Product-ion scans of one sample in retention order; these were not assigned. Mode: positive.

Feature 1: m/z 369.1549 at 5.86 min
{"peakList": [[351.1436, 1000], [305.1382, 801], [287.1277, 775], [245.1172, 686], [273.1120, 683], [291.1225, 675], [231.1021, 651], [333.1332, 636], [259.1330, 621], [323.1476, 534], [109.0650, 499], [217.1222, 498], [203.1071, 471], [175.0756, 468], [227.1076, 455], [107.0858, 442], [333.1700, 439], [263.1267, 427], [157.1017, 425], [277.1425, 423], [231.1380, 420], [189.0912, 417]]}

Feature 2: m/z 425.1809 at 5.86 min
{"peakList": [[407.1746, 1000], [389.1591, 934], [343.1543, 913], [425.1861, 879], [361.1676, 842], [329.1388, 799], [241.1227, 741], [301.1424, 674], [283.1328, 667], [123.0806, 615], [287.1275, 609], [347.1490, 603], [255.1028, 600], [315.1591, 590], [315.1284, 585], [273.1125, 583], [227.1069, 563], [333.1346, 562], [107.0857, 558], [177.0909, 556], [259.1333, 550], [215.1070, 546]]}

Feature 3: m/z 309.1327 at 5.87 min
{"peakList": [[309.1318, 1000], [291.1229, 564], [245.1172, 494], [203.1066, 470], [231.1014, 432], [263.1270, 400], [217.1225, 383], [291.1593, 375], [189.0914, 332], [249.1124, 295], [161.0964, 267], [273.1120, 263], [159.1169, 245], [175.1120, 245], [245.1539, 243], [157.1011, 225], [171.1171, 221], [199.1118, 214], [145.1015, 212], [133.1015, 209], [119.0856, 201], [189.1271, 194]]}

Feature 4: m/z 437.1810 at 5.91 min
{"peakList": [[437.1857, 1000], [419.1720, 655], [401.1565, 521], [373.1666, 502], [341.1396, 463], [355.1542, 457], [313.1434, 423], [391.1783, 416], [359.1497, 412], [123.0805, 342], [327.1603, 333], [383.1460, 327], [225.1287, 324], [295.1329, 308], [109.0652, 298], [201.0908, 295], [239.1081, 293], [257.1164, 292], [285.1449, 292], [135.0808, 290], [405.1622, 285], [215.1072, 284]]}

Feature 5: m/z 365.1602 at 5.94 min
{"peakList": [[365.1630, 1000], [347.1500, 566], [301.1434, 506], [329.1385, 354], [319.1545, 353], [287.1279, 287], [283.1329, 282], [255.1381, 281], [273.1485, 258], [259.1331, 235], [171.1170, 234], [241.1222, 232], [329.1752, 205], [213.1279, 205], [157.1016, 189], [347.1868, 188], [305.1390, 185], [245.1167, 183], [217.1225, 179], [333.1412, 177], [227.1071, 175], [185.0966, 173]]}

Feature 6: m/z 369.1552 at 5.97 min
{"peakList": [[305.1382, 1000], [369.1512, 994], [351.1417, 873], [291.1228, 847], [245.1168, 785], [287.1276, 762], [259.1331, 739], [273.1122, 659], [231.1018, 648], [333.1332, 647], [161.0963, 611], [203.1069, 583], [217.1222, 544], [159.1173, 540], [189.0915, 514], [333.1698, 514], [187.1121, 510], [157.1015, 493], [263.1269, 492], [323.1487, 480], [175.1125, 478], [109.0649, 477]]}

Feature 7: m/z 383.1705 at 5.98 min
{"peakList": [[365.1602, 1000], [301.1432, 905], [319.1538, 857], [347.1493, 849], [273.1484, 697], [383.1675, 655], [287.1276, 642], [305.1380, 630], [259.1332, 608], [337.1642, 531], [241.1227, 498], [245.1172, 428], [189.0911, 428], [199.1115, 420], [217.0867, 418], [231.1378, 404], [213.1282, 395], [217.1228, 377], [171.1170, 375], [109.0649, 373], [187.1115, 372], [231.1016, 372]]}

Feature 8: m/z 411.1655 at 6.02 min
{"peakList": [[411.1628, 1000], [347.1501, 509], [301.1432, 438], [329.1387, 417], [375.1395, 402], [333.1335, 384], [315.1227, 377], [365.1617, 349], [273.1123, 346], [393.1493, 344], [287.1278, 341], [145.1014, 335], [375.1877, 333], [173.0966, 328], [241.1226, 328], [305.1386, 311], [379.1418, 310], [159.0811, 309], [215.1077, 304], [159.1170, 302], [329.1754, 302], [227.1078, 300]]}

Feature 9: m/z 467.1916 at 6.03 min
{"peakList": [[467.1962, 1000], [403.1805, 495], [449.1825, 468], [109.0651, 440], [83.0494, 437], [173.0964, 418], [385.1634, 415], [107.0857, 408], [95.0497, 390], [389.1611, 387], [325.1445, 374], [137.0600, 337], [241.1219, 324], [239.1067, 320], [227.1068, 319], [161.0966, 312], [229.1226, 312], [447.3468, 307], [135.0805, 306], [267.1378, 305], [353.1391, 302], [213.0919, 296]]}

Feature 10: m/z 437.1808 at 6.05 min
{"peakList": [[437.1848, 1000], [419.1686, 521], [373.1651, 397], [359.1501, 394], [401.1557, 368], [313.1430, 365], [295.1321, 318], [109.0651, 311], [355.1539, 308], [387.1438, 291], [107.0857, 287], [299.1276, 279], [341.1391, 278], [327.1599, 276], [157.1016, 269], [225.1274, 268], [201.0916, 262], [253.1243, 260], [391.1801, 260], [95.0492, 256], [173.0963, 254], [241.1233, 250]]}

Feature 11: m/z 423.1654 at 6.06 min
{"peakList": [[423.1607, 1000], [359.1493, 486], [405.1471, 461], [405.1930, 366], [387.1380, 321], [327.1231, 314], [285.1482, 304], [345.1335, 303], [341.1762, 303], [387.1869, 300], [359.1873, 294], [173.0962, 292], [377.1583, 287], [313.1433, 285], [199.1122, 284], [145.1016, 280], [299.1273, 273], [171.1172, 260], [215.1066, 257], [341.1388, 257], [241.1233, 248], [157.1014, 247]]}

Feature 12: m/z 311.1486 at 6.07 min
{"peakList": [[293.1383, 1000], [311.1474, 988], [247.1328, 957], [233.1174, 744], [275.1278, 618], [265.1432, 587], [205.1227, 551], [219.1380, 508], [173.0964, 502], [191.1067, 473], [187.1118, 468], [219.1019, 454], [229.1228, 450], [145.1013, 428], [261.1120, 426], [177.0911, 424], [215.1073, 419], [159.1175, 405], [251.1275, 404], [123.0806, 403], [205.0855, 399], [163.0755, 382]]}

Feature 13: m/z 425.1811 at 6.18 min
{"peakList": [[407.2157, 1000], [425.1839, 837], [407.1705, 792], [361.1661, 752], [389.1571, 719], [301.1437, 645], [347.1497, 582], [329.1381, 571], [287.1277, 550], [109.0649, 542], [343.1541, 515], [315.1592, 504], [255.1384, 488], [227.1076, 486], [241.1234, 471], [245.1176, 470], [93.0700, 465], [379.1784, 455], [189.0910, 447], [283.1327, 446], [107.0858, 434], [157.1016, 432]]}

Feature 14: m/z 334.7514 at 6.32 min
{"peakList": [[114.0915, 1000], [228.1599, 136], [289.1438, 92], [317.1389, 84], [271.1332, 65], [317.1752, 60], [229.1230, 60], [243.1382, 51], [96.0808, 45], [299.1637, 41], [209.1650, 40], [275.1283, 39], [257.1169, 39], [299.1279, 37], [215.1070, 36], [271.1691, 34], [227.1772, 33], [187.1120, 33], [157.1014, 29], [121.1015, 28], [189.0913, 28], [119.0857, 28]]}

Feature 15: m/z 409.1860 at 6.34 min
{"peakList": [[345.1704, 1000], [373.1654, 911], [391.1773, 858], [327.1592, 630], [313.1435, 593], [363.1823, 589], [285.1487, 587], [331.1545, 562], [229.1223, 519], [95.0493, 500], [135.0806, 497], [109.0649, 491], [271.1333, 489], [299.1644, 482], [391.1369, 474], [355.1545, 459], [299.1280, 458], [161.0962, 449], [317.1753, 448], [377.1205, 447], [241.1230, 446], [215.1072, 439]]}

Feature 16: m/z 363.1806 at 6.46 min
{"peakList": [[345.1705, 1000], [299.1640, 624], [317.1750, 559], [327.1592, 522], [345.1338, 435], [257.1538, 396], [317.1385, 370], [299.1285, 346], [271.1334, 339], [285.1467, 338], [281.1535, 331], [171.1170, 331], [243.1384, 317], [303.1595, 315], [229.1230, 313], [225.1282, 311], [239.1435, 307], [271.1692, 300], [211.1129, 297], [303.1226, 291], [157.1011, 288], [285.1122, 287]]}

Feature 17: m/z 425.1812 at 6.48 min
{"peakList": [[425.1858, 1000], [407.1675, 530], [329.1382, 471], [389.1576, 374], [361.1649, 358], [301.1435, 348], [81.0338, 323], [347.1498, 320], [319.1540, 317], [135.0807, 314], [343.1544, 312], [315.1589, 311], [107.0857, 308], [83.0494, 304], [375.1447, 303], [123.0807, 298], [119.0858, 296], [141.0551, 290], [177.0051, 287], [287.1282, 285], [145.1015, 278], [95.0491, 276]]}

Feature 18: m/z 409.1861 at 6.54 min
{"peakList": [[391.1756, 1000], [345.1705, 763], [373.1649, 660], [327.1595, 595], [313.1435, 555], [331.1546, 548], [285.1489, 467], [229.1233, 441], [105.0700, 436], [363.1841, 391], [135.0809, 388], [253.1232, 386], [257.1173, 385], [157.1013, 379], [285.1131, 378], [331.1173, 378], [173.0961, 370], [317.1388, 370], [239.1441, 369], [355.1550, 369], [299.1639, 366], [271.1332, 365]]}

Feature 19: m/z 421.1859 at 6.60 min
{"peakList": [[421.1910, 1000], [403.1738, 453], [385.1626, 373], [357.1703, 338], [325.1435, 262], [339.1595, 260], [375.1838, 229], [343.1552, 223], [107.0857, 214], [145.1013, 211], [297.1479, 206], [255.1386, 199], [109.0652, 199], [241.1235, 191], [389.1640, 184], [269.1187, 183], [283.1332, 175], [187.1118, 174], [119.0858, 172], [105.0700, 171], [151.0757, 169], [161.0966, 168]]}

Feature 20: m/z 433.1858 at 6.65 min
{"peakList": [[433.1899, 1000], [415.1729, 336], [369.1697, 269], [397.1615, 256], [387.1819, 194], [355.1547, 188], [109.0649, 171], [95.0493, 161], [93.0703, 161], [173.0959, 158], [107.0859, 154], [135.0804, 152], [341.1754, 149], [123.0808, 145], [337.1425, 142], [159.0810, 141], [133.1015, 135], [119.0856, 135], [145.1014, 134], [415.2161, 131], [171.1171, 130], [177.0911, 130]]}

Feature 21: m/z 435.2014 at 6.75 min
{"peakList": [[435.2059, 1000], [417.1940, 545], [399.1822, 492], [371.1878, 385], [119.0856, 345], [107.0857, 332], [357.1709, 303], [283.1323, 300], [217.1787, 287], [389.2019, 286], [353.1748, 278], [133.1013, 275], [93.0700, 269], [381.1694, 267], [135.0805, 264], [95.0493, 261], [95.0856, 257], [211.1130, 254], [109.0651, 246], [325.1502, 240], [325.1807, 239], [311.1633, 238]]}

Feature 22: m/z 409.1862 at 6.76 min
{"peakList": [[409.1892, 1000], [391.1763, 888], [345.1701, 755], [331.1540, 700], [285.1484, 697], [327.1591, 587], [373.1642, 581], [271.1333, 552], [313.1433, 549], [109.0650, 503], [299.1636, 502], [107.0856, 494], [299.1270, 484], [157.1018, 481], [215.1078, 477], [267.1382, 460], [135.0805, 459], [171.1170, 457], [243.1387, 453], [133.1012, 435], [239.1446, 435], [123.0808, 433]]}

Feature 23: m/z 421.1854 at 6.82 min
{"peakList": [[403.1721, 1000], [357.1705, 679], [297.1485, 613], [343.1545, 533], [375.1827, 525], [385.1613, 505], [107.0858, 492], [109.0652, 482], [135.0803, 479], [389.1623, 464], [119.0858, 454], [325.1432, 448], [123.0806, 446], [339.1593, 439], [157.1015, 434], [269.1543, 431], [315.1598, 427], [173.0963, 410], [329.1749, 399], [311.1641, 391], [145.1017, 391], [283.1319, 388]]}

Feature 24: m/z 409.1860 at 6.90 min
{"peakList": [[391.1774, 1000], [345.1706, 856], [313.1428, 752], [331.1542, 701], [373.1614, 616], [327.1592, 609], [135.0805, 597], [271.1329, 574], [285.1485, 551], [109.0650, 526], [363.1802, 506], [107.0858, 485], [95.0856, 476], [173.0964, 473], [119.0857, 470], [157.1018, 459], [123.0804, 455], [299.1642, 453], [145.1015, 440], [359.1506, 425], [267.1375, 425], [121.1013, 420]]}

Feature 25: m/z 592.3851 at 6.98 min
{"peakList": [[592.3892, 1000], [140.1072, 666], [574.3746, 106], [122.0967, 54], [532.3651, 37], [89.0600, 21], [514.3511, 20], [133.0858, 16], [556.3649, 15]]}

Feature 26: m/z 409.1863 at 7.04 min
{"peakList": [[409.1896, 1000], [331.1543, 755], [391.1748, 708], [345.1709, 695], [313.1436, 680], [222.0769, 656], [285.1485, 624], [373.1629, 612], [178.0865, 533], [327.1597, 483], [203.1064, 468], [257.1541, 457], [109.0649, 447], [135.0805, 437], [267.1385, 437], [133.1014, 433], [95.0491, 432], [173.0960, 428], [271.1335, 426], [107.0857, 411], [157.1014, 407], [359.1496, 407]]}

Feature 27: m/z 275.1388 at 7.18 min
{"peakList": [[275.1374, 1000], [136.0759, 712], [152.0709, 371], [108.0810, 204], [229.1226, 134], [215.1071, 128], [93.0701, 115], [257.1530, 110], [257.1154, 98], [258.1125, 93], [187.1123, 87], [247.1465, 78], [145.1014, 70], [201.1279, 67], [173.0961, 64], [247.1826, 63], [183.1167, 62], [256.9634, 61], [157.1013, 61], [215.1428, 61], [201.0912, 59], [215.0709, 58]]}

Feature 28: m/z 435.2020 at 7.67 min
{"peakList": [[435.2076, 1000], [417.1884, 358], [107.0858, 276], [95.0494, 260], [109.0647, 256], [119.0855, 249], [161.0966, 233], [159.0808, 229], [297.1483, 227], [371.1836, 224], [311.1645, 218], [403.1736, 210], [357.1705, 209], [93.0700, 196], [81.0701, 195], [159.1169, 193], [339.1605, 193], [131.0855, 189], [329.1742, 188], [217.1224, 187], [149.0963, 185], [135.0807, 185]]}

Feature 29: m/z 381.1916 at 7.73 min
{"peakList": [[381.1953, 1000], [363.1808, 918], [303.1593, 832], [257.1546, 780], [285.1486, 745], [119.0857, 742], [345.1695, 635], [243.1381, 623], [349.1651, 607], [317.1753, 603], [331.1538, 599], [229.1226, 581], [187.1119, 562], [157.1013, 556], [93.0701, 542], [107.0856, 538], [364.1836, 528], [271.1335, 507], [173.1333, 504], [201.0912, 504], [289.1442, 503], [109.0650, 490]]}

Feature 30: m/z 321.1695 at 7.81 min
{"peakList": [[321.1676, 1000], [303.1585, 193], [275.1638, 126], [285.1481, 125], [257.1536, 114], [243.1380, 95], [261.1485, 85], [215.1433, 80], [201.1277, 69], [171.1169, 64], [93.0701, 60], [289.1426, 60], [159.1171, 57], [145.1015, 57], [201.0911, 57], [107.0856, 56], [119.0857, 54], [173.0960, 54], [173.1324, 54], [229.1587, 53], [157.1010, 53], [229.1228, 52]]}

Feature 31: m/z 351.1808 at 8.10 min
{"peakList": [[351.1845, 1000], [333.1698, 681], [287.1641, 490], [273.1485, 471], [305.1746, 413], [319.1541, 409], [301.1433, 364], [157.1015, 350], [95.0857, 348], [231.1381, 344], [133.1014, 333], [145.1014, 331], [255.1385, 330], [333.2063, 315], [315.1583, 307], [259.1327, 307], [185.1327, 301], [245.1535, 294], [203.1071, 274], [121.1014, 272], [227.1436, 269], [171.1167, 269]]}

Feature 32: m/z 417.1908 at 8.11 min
{"peakList": [[417.1886, 1000], [399.2263, 181], [399.1719, 178], [107.0857, 173], [171.1166, 160], [133.1014, 160], [385.1644, 149], [119.0856, 145], [135.0802, 144], [353.2119, 141], [121.1013, 138], [381.2071, 137], [105.0701, 134], [93.0698, 133], [95.0856, 132], [149.0963, 131], [109.0650, 130], [173.0963, 129], [313.1794, 128], [145.1013, 124], [97.0650, 120], [159.1173, 120]]}

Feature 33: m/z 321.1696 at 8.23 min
{"peakList": [[321.1681, 1000], [303.1588, 411], [275.1642, 326], [243.1381, 319], [261.1485, 288], [257.1543, 254], [201.1280, 201], [303.1949, 197], [215.1438, 185], [129.0912, 180], [173.0963, 178], [285.1483, 171], [159.1170, 166], [119.0856, 163], [289.1432, 163], [173.1326, 160], [229.1226, 157], [107.0857, 157], [145.1015, 148], [187.1118, 146], [285.1840, 144], [261.1842, 139]]}

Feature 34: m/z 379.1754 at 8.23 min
{"peakList": [[379.1732, 1000], [361.2021, 452], [301.1793, 440], [347.1495, 399], [255.1384, 383], [301.1428, 373], [361.1628, 363], [119.0856, 344], [185.1325, 339], [319.1538, 334], [107.0858, 332], [159.1170, 330], [315.1956, 320], [315.1584, 315], [287.1639, 315], [269.1554, 302], [171.1171, 301], [105.0702, 300], [123.0803, 300], [95.0855, 299], [343.1918, 299], [95.0494, 293]]}

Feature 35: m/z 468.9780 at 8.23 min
{"peakList": [[468.9783, 1000], [174.0677, 278], [169.0133, 134], [175.0755, 86], [186.0160, 28], [168.0054, 24], [326.9511, 20], [300.9714, 16], [146.0727, 12], [209.0445, 9], [324.0629, 9], [327.0490, 8], [342.0751, 8], [341.0660, 8], [134.0363, 6], [131.0493, 6], [145.0647, 6], [208.0369, 6]]}

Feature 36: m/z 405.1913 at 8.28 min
{"peakList": [[405.1882, 1000], [107.0856, 219], [205.1357, 209], [387.2230, 189], [387.1746, 180], [157.1016, 171], [173.0957, 168], [119.0858, 166], [341.1750, 166], [149.0963, 163], [109.0647, 159], [133.1012, 159], [369.2061, 159], [345.1682, 155], [145.1014, 154], [83.0494, 150], [161.0962, 149], [313.1790, 144], [95.0856, 144], [95.0493, 143], [121.1012, 141], [147.0805, 138]]}

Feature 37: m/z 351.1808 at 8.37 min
{"peakList": [[351.1785, 1000], [333.1690, 585], [273.1479, 458], [119.0857, 457], [319.1539, 430], [231.1384, 424], [333.2065, 420], [305.1744, 413], [161.1329, 409], [287.1645, 398], [245.1541, 381], [171.1172, 378], [213.1277, 354], [159.1173, 347], [97.0649, 347], [133.1015, 337], [291.1588, 331], [121.1012, 327], [109.0648, 325], [185.1331, 323], [301.1435, 322], [145.1013, 317]]}

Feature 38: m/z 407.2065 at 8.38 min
{"peakList": [[407.2114, 1000], [389.1978, 490], [109.0650, 340], [119.0858, 327], [269.1532, 322], [329.1741, 303], [81.0703, 299], [311.1635, 297], [157.1012, 287], [133.1013, 275], [145.1015, 273], [93.0700, 273], [95.0857, 271], [375.1809, 268], [343.1909, 266], [255.1384, 261], [107.0855, 255], [105.0701, 249], [159.1172, 248], [375.1414, 246], [371.1855, 242], [187.1116, 241]]}

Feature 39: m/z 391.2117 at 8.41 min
{"peakList": [[149.0236, 1000], [373.2022, 228], [359.1480, 215], [107.0858, 192], [119.0857, 186], [313.1433, 179], [95.0856, 174], [327.1959, 174], [373.1626, 166], [121.1013, 166], [109.0650, 165], [171.1173, 161], [225.1284, 157], [145.1017, 154], [143.0860, 153], [95.0491, 152], [147.0809, 151], [157.1010, 151], [133.1014, 150], [359.1872, 150], [355.1909, 147], [161.0964, 145]]}

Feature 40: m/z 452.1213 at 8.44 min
{"peakList": [[452.1216, 1000], [138.1279, 981], [290.2476, 241], [288.2319, 68], [416.1441, 61], [324.2085, 44], [112.1122, 43], [289.2402, 26], [403.1763, 22]]}

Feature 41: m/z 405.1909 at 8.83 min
{"peakList": [[405.1874, 1000], [387.2220, 241], [157.1015, 234], [107.0858, 233], [387.1735, 200], [109.0649, 197], [119.0857, 193], [123.0807, 190], [95.0493, 186], [369.2076, 182], [171.1173, 174], [373.1628, 173], [159.1169, 172], [133.1014, 170], [173.0964, 166], [161.0966, 164], [121.1013, 163], [121.0650, 162], [95.0857, 158], [345.1710, 156], [93.0703, 156], [355.1914, 153]]}

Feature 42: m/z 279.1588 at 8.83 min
{"peakList": [[279.1578, 1000], [149.0236, 891], [219.1383, 505], [261.1492, 490], [247.1327, 401], [233.1539, 347], [201.1275, 309], [219.1022, 308], [159.1171, 301], [187.1120, 292], [173.1328, 291], [173.0963, 286], [107.0859, 241], [133.1014, 238], [119.0857, 237], [177.0917, 222], [159.0802, 221], [121.1015, 220], [205.1220, 219], [81.0702, 218], [131.0857, 216], [247.0955, 207]]}

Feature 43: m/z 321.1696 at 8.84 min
{"peakList": [[321.1678, 1000], [261.1483, 323], [303.1585, 247], [303.1946, 200], [243.1381, 190], [229.1229, 152], [257.1542, 146], [289.1428, 145], [201.1283, 143], [107.0857, 136], [121.1012, 135], [271.1682, 129], [187.1111, 126], [173.1323, 125], [119.0858, 125], [159.1172, 125], [215.1438, 122], [145.1011, 121], [173.0972, 121], [133.1010, 120], [147.1173, 120], [275.1639, 118]]}

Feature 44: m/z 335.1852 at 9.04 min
{"peakList": [[335.1832, 1000], [317.1749, 214], [257.1534, 122], [271.1692, 115], [275.1640, 114], [289.1794, 100], [145.1015, 96], [95.0857, 94], [119.0859, 89], [187.1121, 84], [215.1075, 83], [171.1171, 81], [243.1387, 79], [303.1547, 76], [109.0652, 76], [159.1171, 75], [275.1280, 75], [133.1012, 75], [201.1283, 73], [261.1484, 73], [285.1486, 71], [303.1222, 70]]}

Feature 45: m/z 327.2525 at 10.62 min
{"peakList": [[327.2507, 1000], [295.2263, 377], [277.2160, 360], [95.0856, 65], [109.1013, 60], [121.1013, 49], [107.0857, 45], [81.0702, 45], [95.0492, 40], [93.0701, 40], [309.2425, 39], [135.1169, 36], [149.1326, 33], [259.2057, 33], [133.1012, 32], [151.1118, 30], [111.0805, 29], [111.0443, 28], [119.0856, 27], [97.1012, 25], [161.1324, 25], [147.1168, 24]]}

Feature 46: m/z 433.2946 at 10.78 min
{"peakList": [[433.2928, 1000], [143.0704, 416], [83.0494, 95], [125.0597, 76], [95.0856, 66], [97.0650, 61], [119.0857, 50], [135.1167, 49], [81.0701, 46], [107.0856, 43], [121.1012, 42], [109.1012, 40], [133.1012, 40], [159.1169, 35], [175.1481, 32], [93.0699, 32], [145.1014, 31], [157.1013, 26], [105.0700, 25], [173.1329, 25], [79.0544, 23], [161.1331, 23]]}

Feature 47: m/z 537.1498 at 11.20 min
{"peakList": [[282.2791, 1000], [281.2950, 302], [299.3052, 224], [285.0108, 24]]}

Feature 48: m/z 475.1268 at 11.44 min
{"peakList": [[475.1267, 1000], [235.0756, 830], [291.1378, 249], [217.0652, 172], [341.0178, 109], [460.0839, 57], [397.0638, 44], [207.0805, 30], [189.0699, 28], [323.0065, 26], [431.0467, 26], [81.0703, 24], [382.0405, 20]]}

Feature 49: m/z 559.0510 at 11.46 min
{"peakList": [[275.0252, 1000], [198.9941, 809], [194.1089, 315], [179.0858, 164], [395.2011, 129], [477.1269, 112], [193.1010, 95], [165.0704, 94], [91.0544, 87], [421.0653, 77], [118.0775, 37], [222.1035, 34], [265.1219, 31], [109.1012, 27], [449.1258, 26], [81.0701, 26], [283.1335, 26], [101.9608, 21], [119.0857, 21]]}

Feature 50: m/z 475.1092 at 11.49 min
{"peakList": [[235.0756, 1000], [291.1377, 258], [289.1220, 232], [217.0652, 186], [274.0992, 51], [189.0691, 42], [460.0822, 41], [207.0805, 40], [379.1694, 38], [261.1273, 33], [276.1152, 22]]}

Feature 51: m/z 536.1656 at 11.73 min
{"peakList": [[299.0616, 1000], [167.0558, 272], [344.9773, 155], [149.0452, 142], [415.0367, 123], [91.0576, 115], [281.0510, 101], [239.0951, 76], [359.0291, 71], [283.0305, 57], [225.0436, 52], [503.1069, 46], [223.0649, 34], [221.0845, 27]]}

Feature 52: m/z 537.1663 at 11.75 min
{"peakList": [[300.0619, 1000], [299.0613, 894], [282.2790, 623], [167.0557, 374], [91.0575, 207], [416.0377, 189], [149.0451, 179], [345.9778, 177], [281.2953, 172], [299.3052, 144], [344.9769, 134], [168.0558, 118], [282.0517, 107], [281.0510, 97], [360.0305, 96], [504.1073, 85], [239.0955, 73], [225.0435, 67], [240.0952, 64], [359.0286, 58], [284.0306, 58], [150.0448, 57]]}

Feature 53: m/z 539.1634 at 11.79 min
{"peakList": [[300.0622, 1000], [301.0601, 771], [299.0605, 621], [302.0602, 593], [283.2814, 436], [167.0559, 331], [418.0362, 277], [282.2783, 233], [347.9725, 208], [149.0452, 195], [91.0575, 176], [284.2837, 163], [168.0556, 102], [506.1049, 100], [346.9733, 93], [223.0644, 83], [300.3083, 78], [362.0287, 71], [169.0520, 69], [361.0257, 64], [282.0536, 58], [345.9748, 56]]}

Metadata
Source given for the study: environmental samples
Instrument: Q-Exactive
Preparation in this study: Dissolved organic matter extracts analysed by untargeted LC-MS/MS on a Q-Exactive instrument.
Material: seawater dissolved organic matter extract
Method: Q-Exactive LC-MS/MS
Project: DOM Scripps Pier - 02162016
